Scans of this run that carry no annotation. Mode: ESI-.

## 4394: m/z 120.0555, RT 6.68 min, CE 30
strong (>30%): 120.055
medium (5-30%): 92.145 82.063

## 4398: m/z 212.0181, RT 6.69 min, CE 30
strong (>30%): 148.112 146.096
medium (5-30%): 156.012 141.000 136.042 92.049

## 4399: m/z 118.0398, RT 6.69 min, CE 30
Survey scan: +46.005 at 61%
strong (>30%): 118.040 91.029
medium (5-30%): 100.924 72.888

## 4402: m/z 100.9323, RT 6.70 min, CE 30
strong (>30%): 100.932 99.925
weak (<5%): 101.023

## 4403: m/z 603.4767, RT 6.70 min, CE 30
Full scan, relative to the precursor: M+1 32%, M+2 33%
strong (>30%): 304.246 184.390 167.736 102.602 90.046

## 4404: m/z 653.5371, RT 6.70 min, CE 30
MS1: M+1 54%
strong (>30%): 506.465 470.018 383.733 313.043 234.969

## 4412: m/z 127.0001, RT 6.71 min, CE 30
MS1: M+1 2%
strong (>30%): 99.654 97.059 85.780 73.419

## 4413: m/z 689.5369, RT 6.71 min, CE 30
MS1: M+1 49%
strong (>30%): 265.547 217.503 110.301 95.284

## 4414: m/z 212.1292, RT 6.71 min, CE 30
strong (>30%): 148.112 146.096 141.001 92.049
medium (5-30%): 156.012 136.043 134.027

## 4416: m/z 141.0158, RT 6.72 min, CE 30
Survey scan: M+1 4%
strong (>30%): 141.019 139.279

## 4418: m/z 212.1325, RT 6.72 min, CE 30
strong (>30%): 148.112 146.097 141.000 92.049
medium (5-30%): 212.134 156.012 136.043 134.027

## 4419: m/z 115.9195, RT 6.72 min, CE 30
strong (>30%): 115.919 89.013
medium (5-30%): 99.925

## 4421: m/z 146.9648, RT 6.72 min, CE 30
strong (>30%): 120.871 78.153 73.083

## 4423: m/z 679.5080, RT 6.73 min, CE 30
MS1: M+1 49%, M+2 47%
strong (>30%): 217.908
medium (5-30%): 166.110 108.470 80.758

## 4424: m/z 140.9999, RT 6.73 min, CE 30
strong (>30%): 97.972 75.899

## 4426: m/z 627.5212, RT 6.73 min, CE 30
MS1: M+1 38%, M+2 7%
strong (>30%): 627.520 304.250
medium (5-30%): 574.628 485.283 462.282

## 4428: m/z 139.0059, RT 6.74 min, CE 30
strong (>30%): 139.006 96.959

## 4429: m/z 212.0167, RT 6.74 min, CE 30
strong (>30%): 148.112 146.096
medium (5-30%): 156.012 141.000 136.043 134.027 92.049

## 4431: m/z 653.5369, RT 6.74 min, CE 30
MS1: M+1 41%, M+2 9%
strong (>30%): 432.058 220.103 151.515 113.665 79.956

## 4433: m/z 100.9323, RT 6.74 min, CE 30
strong (>30%): 100.932
weak (<5%): 73.883

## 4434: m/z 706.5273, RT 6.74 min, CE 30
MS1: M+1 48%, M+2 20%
strong (>30%): 646.532 628.522
medium (5-30%): 121.060

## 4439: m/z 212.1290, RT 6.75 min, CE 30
strong (>30%): 148.112 146.096
medium (5-30%): 156.011 141.000 136.043 92.049

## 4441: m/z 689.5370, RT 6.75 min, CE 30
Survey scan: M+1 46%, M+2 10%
strong (>30%): 217.915
medium (5-30%): 392.058 307.949 148.813 96.026

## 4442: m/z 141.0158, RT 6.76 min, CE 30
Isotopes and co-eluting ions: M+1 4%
strong (>30%): 141.019 97.562 88.019

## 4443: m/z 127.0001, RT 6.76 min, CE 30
strong (>30%): 118.431 81.004 73.103

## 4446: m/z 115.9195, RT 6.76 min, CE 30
strong (>30%): 115.920 89.013
medium (5-30%): 99.925 82.026

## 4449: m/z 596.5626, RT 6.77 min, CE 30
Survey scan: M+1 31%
strong (>30%): 464.274 220.669 200.208 119.761

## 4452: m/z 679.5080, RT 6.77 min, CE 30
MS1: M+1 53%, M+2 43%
strong (>30%): 304.257 291.285 257.513 215.688 146.711 78.255 78.099 75.379

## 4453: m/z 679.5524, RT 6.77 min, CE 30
strong (>30%): 670.027 632.282 380.304 304.250 183.234 118.158

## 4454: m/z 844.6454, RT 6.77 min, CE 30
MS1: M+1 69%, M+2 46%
strong (>30%): 844.644
medium (5-30%): 808.667 646.612 339.326 281.248 152.995
weak (<5%): 757.572 611.886 333.279 89.023

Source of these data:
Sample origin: Homo sapiens
Mass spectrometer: Thermo Q Exactive HF hybrid Orbitrap
Sample: treatment: fatty acid supplementation; time: 12 days; genotype: HADHA mutant; method: reversed phase C18, negative mode; material: iPSC-derived cardiomyocytes; mass range: lowmz
Title: TFPa/HADHA is required for fatty acid beta-oxidation and cardiolipin re-modeling in human cardiomyocytes (part-I)
Accession: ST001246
